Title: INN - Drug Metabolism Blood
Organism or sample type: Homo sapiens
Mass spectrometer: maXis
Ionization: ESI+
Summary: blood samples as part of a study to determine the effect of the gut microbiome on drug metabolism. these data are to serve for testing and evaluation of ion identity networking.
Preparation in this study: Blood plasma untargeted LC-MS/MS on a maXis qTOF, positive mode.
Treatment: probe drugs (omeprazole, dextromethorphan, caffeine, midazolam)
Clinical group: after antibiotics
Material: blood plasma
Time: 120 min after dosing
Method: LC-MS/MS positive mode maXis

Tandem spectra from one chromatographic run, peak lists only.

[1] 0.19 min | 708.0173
1. 86.095:81
2. 249.929:114
3. 274.949:95
4. 436.004:112
5. 452.873:102
6. 582.016:174
7. 602.029:233
8. 603.027:167
9. 621.265:86
10. 639.992:81
11. 644.018:616
12. 645.013:693
13. 646.013:291
14. 647.554:102
15. 663.992:81
16. 690.019:128
17. 705.979:1000
18. 708.009:258

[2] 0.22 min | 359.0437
1. 98.916:31
2. 122.938:22
3. 164.927:29
4. 178.012:18
5. 189.056:22
6. 199.992:67
7. 204.023:86
8. 205.029:18
9. 220.921:19
10. 226.012:26
11. 232.884:19
12. 255.038:41
13. 269.048:255
14. 270.060:36
15. 301.042:57
16. 315.048:36
17. 322.978:20
18. 359.043:1000

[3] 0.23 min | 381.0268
1. 80.946:207
2. 82.944:52
3. 156.932:42
4. 164.935:62
5. 196.868:136
6. 198.861:113
7. 199.989:119
8. 200.860:105
9. 203.054:1000
10. 206.900:49
11. 207.026:47
12. 256.821:74
13. 262.826:43
14. 269.044:48
15. 296.031:51
16. 309.017:44
17. 312.962:44
18. 381.026:598

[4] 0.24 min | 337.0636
1. 131.956:17
2. 138.052:20
3. 156.878:26
4. 160.035:19
5. 164.031:17
6. 175.046:46
7. 178.008:22
8. 190.008:20
9. 203.049:30
10. 203.078:48
11. 204.025:93
12. 217.058:34
13. 219.031:28
14. 221.089:24
15. 233.056:25
16. 261.048:24
17. 279.058:105
18. 337.064:1000

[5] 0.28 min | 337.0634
1. 132.002:43
2. 138.055:27
3. 143.032:10
4. 146.018:14
5. 160.034:10
6. 175.047:26
7. 178.009:26
8. 203.077:39
9. 204.025:121
10. 217.059:27
11. 221.056:10
12. 221.087:18
13. 233.053:35
14. 235.071:20
15. 247.069:28
16. 261.045:13
17. 279.059:105
18. 337.064:1000

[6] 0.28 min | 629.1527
1. 315.083:162
2. 337.063:1000
3. 338.066:132
4. 629.152:59

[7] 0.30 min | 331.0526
1. 80.949:40
2. 128.930:38
3. 195.059:45
4. 203.052:120
5. 207.042:55
6. 211.995:40
7. 217.091:47
8. 225.053:103
9. 226.054:51
10. 243.066:129
11. 251.041:44
12. 261.080:42
13. 269.039:57
14. 270.048:48
15. 287.056:151
16. 288.060:44
17. 305.068:162
18. 331.054:1000

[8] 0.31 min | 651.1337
1. 269.049:60
2. 315.081:1000
3. 316.085:113
4. 359.045:601
5. 360.051:70
6. 651.135:260

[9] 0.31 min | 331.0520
1. 125.114:29
2. 126.026:35
3. 181.068:32
4. 190.006:27
5. 207.040:49
6. 208.052:28
7. 211.995:33
8. 225.057:119
9. 243.068:145
10. 245.046:36
11. 245.070:34
12. 261.075:58
13. 262.059:30
14. 269.059:30
15. 287.056:94
16. 288.060:33
17. 305.067:202
18. 331.055:1000

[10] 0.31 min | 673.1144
1. 204.029:24
2. 279.065:30
3. 315.043:24
4. 315.081:565
5. 316.085:76
6. 323.036:26
7. 337.062:586
8. 338.061:58
9. 353.029:39
10. 359.039:38
11. 381.026:436
12. 382.031:58
13. 396.996:46
14. 418.996:30
15. 671.117:29
16. 673.113:1000

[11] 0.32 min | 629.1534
1. 315.082:145
2. 337.063:1000
3. 338.067:132
4. 629.153:109

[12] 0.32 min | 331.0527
1. 128.004:31
2. 139.017:31
3. 146.018:33
4. 171.987:30
5. 199.038:45
6. 199.081:51
7. 211.067:49
8. 214.063:62
9. 225.053:130
10. 233.051:31
11. 243.065:135
12. 245.064:31
13. 251.032:42
14. 261.081:77
15. 269.040:41
16. 287.058:104
17. 305.071:82
18. 331.054:1000

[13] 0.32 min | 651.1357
1. 315.081:1000
2. 316.084:167
3. 359.045:586
4. 360.046:135
5. 651.134:316

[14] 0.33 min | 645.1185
1. 293.101:48
2. 315.076:80
3. 353.032:1000
4. 354.036:115
5. 359.048:64
6. 645.118:239

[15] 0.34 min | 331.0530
1. 125.107:75
2. 129.005:75
3. 151.012:77
4. 154.022:87
5. 162.053:67
6. 169.034:94
7. 182.015:77
8. 200.022:73
9. 207.055:92
10. 213.058:146
11. 215.015:71
12. 225.056:75
13. 243.069:173
14. 261.076:94
15. 269.047:71
16. 287.057:225
17. 305.068:287
18. 331.053:1000

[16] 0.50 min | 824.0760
1. 121.109:66
2. 202.048:66
3. 203.051:198
4. 204.057:101
5. 315.083:167
6. 426.975:81
7. 456.997:68
8. 623.064:72
9. 629.899:52
10. 643.937:74
11. 644.012:1000
12. 645.015:167
13. 645.099:58
14. 706.781:56
15. 714.023:76
16. 714.835:60
17. 714.970:91
18. 783.027:50

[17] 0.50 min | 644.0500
1. 173.029:281
2. 292.949:215
3. 310.012:230
4. 353.031:1000
5. 355.045:222
6. 371.028:170
7. 371.053:318
8. 413.017:296
9. 462.800:178
10. 504.814:222
11. 572.868:207
12. 584.825:193
13. 586.991:215
14. 589.851:237
15. 592.086:215
16. 604.886:207
17. 607.113:170
18. 639.976:311

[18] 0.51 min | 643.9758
1. 315.081:639
2. 353.025:806
3. 354.031:667
4. 371.041:695
5. 380.825:1000
6. 404.957:750
7. 443.987:778
8. 476.951:944
9. 479.210:556
10. 484.978:861
11. 520.927:611
12. 527.171:500
13. 528.113:667
14. 580.866:472
15. 614.998:778
16. 641.903:695

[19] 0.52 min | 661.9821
1. 80.946:93
2. 205.971:64
3. 248.984:98
4. 314.926:67
5. 315.078:119
6. 337.067:59
7. 359.058:82
8. 375.028:80
9. 470.028:72
10. 481.807:72
11. 484.978:77
12. 508.570:72
13. 513.432:75
14. 536.072:64
15. 549.495:64
16. 587.026:67
17. 622.034:108
18. 659.984:1000

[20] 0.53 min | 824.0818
1. 162.891:89
2. 199.070:107
3. 203.054:239
4. 289.921:98
5. 315.093:89
6. 361.027:95
7. 404.903:121
8. 433.747:104
9. 519.926:92
10. 626.889:130
11. 644.013:1000
12. 645.007:121
13. 674.916:98
14. 692.936:84
15. 697.349:118
16. 704.322:124
17. 726.036:133
18. 766.921:92

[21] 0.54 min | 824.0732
1. 199.093:94
2. 201.058:184
3. 203.056:82
4. 221.033:108
5. 315.087:99
6. 381.023:85
7. 387.884:79
8. 490.483:111
9. 556.538:120
10. 612.885:123
11. 624.543:85
12. 625.768:79
13. 638.870:76
14. 644.007:1000
15. 645.105:102
16. 652.021:88
17. 677.997:73
18. 721.418:91

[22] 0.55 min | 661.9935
1. 259.026:64
2. 381.016:87
3. 415.966:58
4. 471.071:98
5. 472.978:64
6. 478.956:81
7. 514.119:69
8. 539.187:61
9. 570.451:150
10. 583.850:69
11. 583.929:92
12. 606.005:72
13. 622.038:228
14. 623.019:75
15. 659.818:95
16. 659.858:188
17. 659.984:1000
18. 661.986:188

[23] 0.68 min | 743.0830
1. 122.058:68
2. 124.039:97
3. 210.052:114
4. 350.125:54
5. 378.419:52
6. 390.968:114
7. 454.967:41
8. 530.968:97
9. 562.970:50
10. 577.031:61
11. 627.422:49
12. 644.013:1000
13. 645.014:328
14. 651.958:49
15. 663.817:49
16. 698.260:52
17. 705.911:49
18. 705.979:47

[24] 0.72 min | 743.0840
1. 132.989:100
2. 427.982:71
3. 468.874:100
4. 534.938:84
5. 552.350:113
6. 581.943:110
7. 586.941:71
8. 602.037:87
9. 625.976:139
10. 643.933:107
11. 644.008:1000
12. 645.017:184
13. 650.070:94
14. 664.047:84
15. 705.984:184
16. 706.027:97
17. 721.850:94
18. 740.975:74

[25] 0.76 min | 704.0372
1. 551.931:45
2. 643.917:55
3. 644.014:1000
4. 645.010:182

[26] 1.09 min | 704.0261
1. 132.995:40
2. 445.793:42
3. 522.802:53
4. 644.013:1000
5. 644.272:42
6. 645.010:119

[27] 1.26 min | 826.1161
1. 140.066:41
2. 188.072:225
3. 189.074:98
4. 205.098:333
5. 249.062:123
6. 540.006:61
7. 595.964:40
8. 621.959:54
9. 622.026:1000
10. 623.024:130
11. 624.035:55
12. 644.022:47
13. 645.007:42
14. 731.850:41

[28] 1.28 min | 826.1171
1. 188.072:222
2. 203.051:52
3. 205.100:272
4. 206.102:90
5. 267.950:43
6. 540.000:73
7. 622.028:1000
8. 623.029:181
9. 624.025:42
10. 644.011:102

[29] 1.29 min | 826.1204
1. 188.069:211
2. 205.099:361
3. 622.030:1000
4. 623.042:90
5. 644.000:45

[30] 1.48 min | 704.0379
1. 414.836:43
2. 643.841:62
3. 644.013:1000
4. 645.026:102
5. 646.010:41

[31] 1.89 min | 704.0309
1. 644.011:1000
2. 645.017:210

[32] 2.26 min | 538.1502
1. 136.076:119
2. 151.098:263
3. 152.107:77
4. 168.097:219
5. 180.049:196
6. 195.024:206
7. 196.029:73
8. 198.060:1000
9. 200.053:121
10. 340.862:83
11. 341.102:111
12. 343.107:83
13. 366.947:73
14. 377.011:73
15. 397.944:67
16. 478.847:81
17. 527.972:134
18. 538.145:156

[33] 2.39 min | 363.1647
1. 167.069:99
2. 183.014:48
3. 210.033:173
4. 232.962:110
5. 297.138:60
6. 307.167:81
7. 312.011:60
8. 325.140:102
9. 344.243:69
10. 346.314:96
11. 358.987:102
12. 361.235:155
13. 363.165:1000

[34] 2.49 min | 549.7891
1. 110.071:206
2. 159.093:44
3. 165.075:25
4. 167.091:27
5. 170.063:59
6. 175.119:43
7. 197.130:23
8. 271.180:59
9. 296.152:171
10. 297.152:59
11. 306.115:53
12. 324.151:127
13. 401.298:21
14. 471.296:24
15. 481.262:30
16. 528.270:22
17. 548.040:22
18. 549.789:1000

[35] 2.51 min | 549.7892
1. 110.070:150
2. 158.091:26
3. 159.091:104
4. 175.120:94
5. 176.117:36
6. 219.135:31
7. 271.180:29
8. 296.125:29
9. 296.154:84
10. 306.122:44
11. 324.146:77
12. 464.011:30
13. 481.258:29
14. 498.793:29
15. 529.039:29
16. 530.039:28
17. 543.130:32
18. 549.790:1000

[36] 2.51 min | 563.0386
1. 264.024:41
2. 293.014:1000
3. 293.946:40
4. 294.023:130
5. 295.014:167
6. 311.026:49
7. 355.014:45
8. 363.023:52
9. 379.258:51
10. 403.968:49
11. 412.997:45
12. 454.248:51
13. 492.957:40
14. 560.783:52

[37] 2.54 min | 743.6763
1. 201.121:109
2. 214.118:158
3. 297.890:107
4. 337.143:125
5. 497.200:172
6. 545.048:109
7. 648.622:114
8. 652.825:116
9. 667.308:111
10. 680.833:109
11. 681.366:179
12. 705.978:141
13. 731.661:169
14. 737.368:114
15. 737.667:139
16. 738.008:190
17. 740.907:114
18. 743.680:1000

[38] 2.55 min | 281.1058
1. 120.084:190
2. 145.052:72
3. 154.019:100
4. 180.020:650
5. 181.023:167
6. 182.018:188
7. 219.144:98
8. 222.033:1000
9. 223.037:298
10. 223.970:311
11. 224.032:373
12. 225.090:123
13. 230.966:85
14. 237.010:72
15. 240.884:72
16. 258.928:90
17. 265.985:391
18. 279.094:105

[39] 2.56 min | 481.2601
1. 159.066:93
2. 160.096:152
3. 175.075:82
4. 197.132:78
5. 202.106:72
6. 234.036:104
7. 249.148:91
8. 303.162:85
9. 309.191:91
10. 316.126:167
11. 326.971:85
12. 340.138:72
13. 427.250:121
14. 446.236:113
15. 472.717:76
16. 472.746:169
17. 474.889:82
18. 481.262:1000

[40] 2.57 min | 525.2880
1. 86.093:37
2. 175.036:34
3. 201.028:37
4. 256.098:59
5. 257.158:34
6. 295.184:37
7. 298.117:43
8. 300.917:40
9. 305.080:39
10. 327.156:63
11. 347.098:37
12. 365.110:36
13. 377.074:48
14. 463.011:48
15. 468.913:56
16. 500.027:48
17. 523.284:48
18. 525.289:1000

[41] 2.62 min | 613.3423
1. 212.833:87
2. 314.995:113
3. 351.897:89
4. 372.991:102
5. 375.022:87
6. 435.079:767
7. 436.052:87
8. 436.085:123
9. 439.077:680
10. 441.091:315
11. 453.092:118
12. 458.757:100
13. 519.126:87
14. 535.151:131
15. 537.165:213
16. 609.114:113
17. 611.107:294
18. 613.338:1000

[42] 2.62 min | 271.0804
1. 116.030:73
2. 117.070:84
3. 127.116:37
4. 149.097:60
5. 156.011:248
6. 157.019:82
7. 168.139:58
8. 197.053:95
9. 211.130:58
10. 224.918:43
11. 225.035:89
12. 271.083:1000

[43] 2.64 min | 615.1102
1. 131.079:91
2. 141.054:91
3. 181.081:115
4. 317.034:102
5. 323.056:212
6. 349.145:129
7. 405.085:99
8. 409.049:132
9. 437.067:236
10. 439.076:1000
11. 441.097:330
12. 476.978:132
13. 535.166:511
14. 536.163:165
15. 537.162:107
16. 540.152:102
17. 612.084:96
18. 613.343:176

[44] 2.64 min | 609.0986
1. 199.109:88
2. 282.998:117
3. 316.017:107
4. 335.099:120
5. 353.135:546
6. 354.139:171
7. 355.173:95
8. 429.047:100
9. 433.065:1000
10. 434.065:195
11. 435.078:415
12. 436.098:102
13. 451.066:173
14. 474.086:93
15. 529.169:232
16. 574.148:110
17. 594.782:100
18. 609.092:288

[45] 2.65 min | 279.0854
1. 127.962:65
2. 131.046:51
3. 132.083:56
4. 160.993:36
5. 161.100:47
6. 166.091:56
7. 172.892:60
8. 175.030:56
9. 184.988:76
10. 217.093:56
11. 222.029:58
12. 232.883:56
13. 237.090:44
14. 253.070:54
15. 260.139:54
16. 261.074:367
17. 272.065:56
18. 279.089:1000

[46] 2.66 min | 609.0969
1. 142.937:88
2. 195.039:78
3. 203.038:86
4. 249.058:74
5. 251.723:127
6. 268.981:96
7. 273.174:70
8. 295.049:80
9. 301.010:88
10. 328.051:82
11. 433.066:1000
12. 434.088:115
13. 435.079:110
14. 451.076:456
15. 452.079:80
16. 514.178:78
17. 591.159:74
18. 609.103:110

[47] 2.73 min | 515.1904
1. 162.009:46
2. 168.070:71
3. 176.022:83
4. 203.045:56
5. 208.044:47
6. 246.984:49
7. 289.097:53
8. 298.065:51
9. 315.908:46
10. 324.070:1000
11. 325.074:271
12. 326.065:157
13. 328.119:49
14. 337.142:57
15. 339.053:58
16. 339.158:497
17. 342.080:668
18. 513.181:57

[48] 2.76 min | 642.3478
1. 220.030:383
2. 291.082:407
3. 331.209:506
4. 337.258:494
5. 338.257:432
6. 387.119:481
7. 402.984:629
8. 412.287:1000
9. 413.282:420
10. 428.420:457
11. 430.290:531
12. 448.276:407
13. 448.303:481
14. 469.048:395
15. 557.100:469
16. 561.143:407
17. 563.163:420
18. 587.083:407

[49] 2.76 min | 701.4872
1. 201.051:81
2. 321.056:69
3. 323.089:62
4. 341.122:88
5. 506.798:55
6. 517.863:71
7. 523.973:57
8. 539.041:78
9. 560.018:76
10. 585.968:76
11. 592.965:57
12. 607.015:55
13. 610.158:64
14. 619.183:55
15. 644.010:1000
16. 645.017:178
17. 646.016:73
18. 701.492:417

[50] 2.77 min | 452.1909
1. 102.069:141
2. 133.076:141
3. 217.084:115
4. 276.161:1000
5. 278.131:109
6. 326.058:125
7. 329.181:169
8. 371.280:141
9. 383.458:128
10. 388.023:109
11. 394.055:105
12. 394.930:131
13. 415.153:102
14. 416.059:128
15. 419.162:105
16. 450.122:105
17. 450.243:179
18. 452.194:230

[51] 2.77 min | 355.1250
1. 149.074:148
2. 162.078:235
3. 177.010:121
4. 184.836:84
5. 186.049:138
6. 234.055:84
7. 255.023:74
8. 267.131:141
9. 269.133:91
10. 281.115:178
11. 282.123:487
12. 295.078:81
13. 297.151:299
14. 310.133:111
15. 330.003:104
16. 341.045:107
17. 353.174:111
18. 355.121:1000

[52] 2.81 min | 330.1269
1. 134.052:84
2. 149.067:86
3. 150.093:397
4. 168.098:148
5. 176.002:79
6. 182.067:412
7. 183.070:74
8. 194.937:116
9. 204.030:74
10. 214.820:74
11. 253.196:77
12. 270.139:84
13. 284.140:91
14. 295.137:79
15. 297.149:109
16. 298.039:104
17. 298.141:74
18. 328.114:1000

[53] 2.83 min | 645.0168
1. 164.041:421
2. 187.146:458
3. 244.924:325
4. 310.889:337
5. 318.959:446
6. 348.989:349
7. 362.151:349
8. 382.074:325
9. 464.189:494
10. 467.079:398
11. 488.109:458
12. 507.424:494
13. 530.476:385
14. 576.998:421
15. 587.231:337
16. 598.312:398
17. 622.034:385
18. 645.011:1000

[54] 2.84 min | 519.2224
1. 80.054:114
2. 119.015:92
3. 133.085:92
4. 163.074:97
5. 199.024:376
6. 224.034:94
7. 329.115:84
8. 330.094:82
9. 341.846:87
10. 343.152:121
11. 343.188:1000
12. 344.205:144
13. 381.243:87
14. 384.112:126
15. 391.000:89
16. 420.885:124
17. 516.781:144
18. 519.216:894

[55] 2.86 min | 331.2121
1. 150.095:123
2. 163.109:66
3. 168.103:61
4. 182.063:100
5. 186.090:73
6. 198.078:86
7. 209.060:59
8. 214.921:62
9. 227.117:74
10. 241.103:132
11. 245.140:86
12. 259.118:62
13. 281.110:78
14. 283.110:193
15. 314.089:68
16. 328.116:90
17. 329.116:561
18. 331.211:1000

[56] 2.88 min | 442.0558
1. 135.011:43
2. 136.076:86
3. 151.095:100
4. 182.064:1000
5. 183.070:191
6. 184.065:45
7. 210.076:61
8. 231.143:60
9. 235.982:45
10. 249.097:51
11. 266.013:46
12. 297.157:133
13. 355.238:48
14. 362.104:340
15. 364.111:98
16. 388.894:46
17. 414.036:60
18. 439.221:45

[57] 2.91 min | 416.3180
1. 117.997:34
2. 149.060:22
3. 159.120:25
4. 183.101:37
5. 250.007:35
6. 290.932:30
7. 296.897:23
8. 299.136:92
9. 300.142:25
10. 314.939:24
11. 331.219:23
12. 338.015:24
13. 351.125:43
14. 351.235:41
15. 374.157:23
16. 389.112:23
17. 408.167:29
18. 416.316:1000

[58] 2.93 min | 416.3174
1. 181.087:47
2. 182.100:23
3. 201.225:16
4. 219.193:17
5. 271.143:32
6. 284.126:16
7. 285.168:19
8. 289.098:16
9. 299.018:15
10. 299.083:17
11. 299.142:141
12. 328.051:17
13. 334.887:17
14. 357.131:18
15. 397.120:13
16. 398.317:13
17. 414.303:29
18. 416.317:1000

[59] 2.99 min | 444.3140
1. 99.043:80
2. 176.031:62
3. 182.003:57
4. 218.959:38
5. 248.874:48
6. 281.174:57
7. 288.092:75
8. 288.930:62
9. 299.143:229
10. 317.021:43
11. 324.868:50
12. 364.955:68
13. 372.281:43
14. 384.100:57
15. 385.081:79
16. 389.311:52
17. 429.203:38
18. 444.312:1000

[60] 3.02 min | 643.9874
1. 170.094:855
2. 300.947:564
3. 303.133:546
4. 318.214:673
5. 384.860:527
6. 387.191:491
7. 397.000:691
8. 397.046:727
9. 407.914:527
10. 438.483:727
11. 441.926:1000
12. 459.889:527
13. 469.092:564
14. 470.207:910
15. 470.327:618
16. 539.248:764
17. 554.917:509
18. 640.849:618

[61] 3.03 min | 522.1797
1. 141.025:161
2. 163.032:127
3. 173.043:117
4. 201.047:151
5. 283.148:100
6. 300.987:141
7. 312.978:127
8. 319.940:107
9. 331.244:110
10. 337.095:114
11. 346.149:1000
12. 347.154:144
13. 348.149:164
14. 388.155:151
15. 388.306:107
16. 402.974:104
17. 504.175:141
18. 522.179:736

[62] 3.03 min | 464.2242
1. 135.009:140
2. 150.092:116
3. 203.074:293
4. 219.075:165
5. 228.123:116
6. 285.108:104
7. 288.163:128
8. 289.165:110
9. 289.184:140
10. 290.235:186
11. 297.126:479
12. 364.982:113
13. 391.189:131
14. 404.187:134
15. 411.983:162
16. 414.833:125
17. 447.243:143
18. 464.219:1000

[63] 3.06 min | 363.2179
1. 121.065:165
2. 123.081:80
3. 135.083:75
4. 150.090:57
5. 168.104:57
6. 169.100:87
7. 235.151:64
8. 251.152:79
9. 309.189:87
10. 310.199:45
11. 327.198:191
12. 328.203:70
13. 335.090:67
14. 345.080:45
15. 345.214:70
16. 359.121:46
17. 361.242:72
18. 363.219:1000

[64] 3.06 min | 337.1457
1. 114.087:77
2. 125.015:56
3. 134.996:59
4. 162.054:66
5. 218.073:63
6. 219.098:61
7. 244.943:124
8. 251.082:82
9. 270.995:75
10. 273.150:1000
11. 273.291:61
12. 274.148:220
13. 276.957:59
14. 277.175:73
15. 292.160:80
16. 303.047:117
17. 327.214:77
18. 337.148:464

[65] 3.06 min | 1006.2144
1. 269.173:54
2. 293.116:56
3. 385.202:98
4. 386.191:62
5. 523.099:67
6. 635.076:62
7. 644.013:1000
8. 645.018:256
9. 705.979:58
10. 726.515:62
11. 784.556:60
12. 791.987:73
13. 812.280:54
14. 830.697:69
15. 847.027:56
16. 857.959:64
17. 867.585:100
18. 880.783:64

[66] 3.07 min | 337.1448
1. 129.066:100
2. 181.989:81
3. 193.004:83
4. 206.857:50
5. 214.128:106
6. 237.116:81
7. 247.069:69
8. 251.054:72
9. 273.147:1000
10. 274.148:67
11. 276.933:106
12. 292.118:75
13. 335.013:56
14. 337.147:883

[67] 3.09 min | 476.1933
1. 112.076:326
2. 169.064:135
3. 170.065:96
4. 173.066:98
5. 201.055:541
6. 202.057:106
7. 215.060:130
8. 216.073:109
9. 225.982:88
10. 300.162:1000
11. 301.150:93
12. 301.183:103
13. 302.168:111
14. 303.372:101
15. 328.865:93
16. 356.802:88
17. 455.028:98
18. 476.199:398

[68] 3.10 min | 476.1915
1. 112.076:85
2. 117.998:91
3. 121.072:78
4. 187.081:95
5. 188.078:143
6. 190.095:83
7. 201.052:161
8. 215.073:225
9. 237.171:81
10. 266.126:78
11. 285.187:72
12. 300.161:1000
13. 301.167:419
14. 302.168:93
15. 359.881:78
16. 385.997:101
17. 455.986:78
18. 476.189:496

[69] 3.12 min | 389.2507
1. 194.928:57
2. 194.958:127
3. 195.115:127
4. 227.119:76
5. 228.912:92
6. 234.142:127
7. 240.155:102
8. 291.135:108
9. 301.140:51
10. 305.102:92
11. 307.229:98
12. 337.085:187
13. 342.940:105
14. 345.970:79
15. 371.162:178
16. 373.140:89
17. 389.250:1000

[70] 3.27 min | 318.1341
1. 115.045:78
2. 118.993:67
3. 158.930:65
4. 171.039:73
5. 190.187:52
6. 201.056:1000
7. 202.060:172
8. 204.143:65
9. 208.955:86
10. 211.042:86
11. 236.101:48
12. 237.059:44
13. 257.155:42
14. 299.140:113
15. 303.909:50
16. 316.140:48
17. 316.191:231
18. 318.135:201

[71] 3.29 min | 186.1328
1. 75.025:130
2. 79.021:72
3. 97.993:80
4. 99.976:66
5. 105.066:78
6. 116.957:62
7. 126.056:62
8. 140.026:74
9. 145.104:309
10. 152.971:78
11. 163.015:72
12. 163.116:1000
13. 163.940:64
14. 163.963:62
15. 164.106:62
16. 173.051:82
17. 181.125:241
18. 186.129:91

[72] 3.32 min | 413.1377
1. 119.088:116
2. 142.939:1000
3. 143.947:88
4. 145.099:96
5. 159.116:77
6. 189.167:113
7. 193.166:94
8. 212.014:94
9. 213.168:94
10. 240.099:99
11. 250.804:80
12. 311.279:94
13. 321.263:88
14. 329.098:80
15. 339.267:107
16. 348.928:85
17. 350.905:77
18. 374.996:105

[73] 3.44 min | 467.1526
1. 97.031:93
2. 121.038:85
3. 121.923:85
4. 140.076:104
5. 167.009:91
6. 210.144:104
7. 217.030:181
8. 231.101:83
9. 257.116:104
10. 271.169:101
11. 291.117:152
12. 295.247:93
13. 305.266:93
14. 332.229:101
15. 381.979:101
16. 412.288:165
17. 413.308:125
18. 467.154:1000

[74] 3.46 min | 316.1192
1. 85.031:56
2. 123.003:58
3. 131.086:68
4. 138.124:47
5. 144.053:70
6. 160.981:82
7. 171.043:60
8. 173.062:107
9. 201.056:1000
10. 202.056:156
11. 217.072:63
12. 231.108:61
13. 255.123:58
14. 270.215:46
15. 271.089:56
16. 273.118:46
17. 280.266:47
18. 297.035:58
